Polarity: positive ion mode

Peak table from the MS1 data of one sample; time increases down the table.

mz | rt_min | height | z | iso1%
212.875 | 17.89 | 2.9e1 | - | -
133.932 | 17.89 | 2.8e1 | - | -
139.469 | 17.89 | 1.8e1 | - | -
423.738 | 17.89 | 1.6e1 | - | -
108.962 | 17.89 | 1.5e1 | - | -
131.933 | 17.89 | 7.2e1 | - | -
172.956 | 17.89 | 6.3e1 | - | -
155.973 | 17.89 | 2.1e1 | - | -
358.797 | 17.90 | 5.2e1 | - | -
156.966 | 17.90 | 4.0e1 | - | -
303.870 | 17.91 | 8.4e1 | - | -
140.958 | 17.91 | 3.5e1 | - | -
127.970 | 17.91 | 1.8e1 | - | -
268.883 | 17.91 | 1.6e1 | - | -
169.979 | 17.92 | 7.0e1 | - | -
171.993 | 17.92 | 6.5e1 | - | -
130.010 | 17.92 | 2.7e1 | - | -
129.960 | 17.92 | 1.6e1 | - | -
304.875 | 17.93 | 3.5e1 | - | -
420.770 | 17.93 | 2.9e1 | - | -
158.001 | 17.94 | 3.8e1 | - | -
117.939 | 17.94 | 3.3e1 | - | -
126.967 | 17.94 | 3.2e1 | - | -
275.876 | 17.94 | 5.1e1 | - | -
110.524 | 17.94 | 3.5e1 | - | -
363.764 | 17.94 | 3.5e1 | - | -
143.042 | 17.94 | 1.9e1 | - | -
127.457 | 17.95 | 2.0e1 | - | -
225.892 | 17.95 | 1.5e1 | - | -
199.983 | 17.96 | 2.5e1 | - | -
165.984 | 17.97 | 2.6e1 | - | -
271.884 | 17.97 | 1.8e1 | - | -
112.962 | 17.98 | 5.6e1 | - | -
414.723 | 17.98 | 4.2e1 | - | -
144.985 | 17.98 | 3.3e1 | - | -
146.975 | 17.98 | 2.7e1 | - | -
129.957 | 17.98 | 1.9e1 | - | -
142.965 | 17.99 | 6.1e1 | - | -
210.920 | 17.99 | 3.4e1 | - | -
133.974 | 18.00 | 1.7e1 | - | -
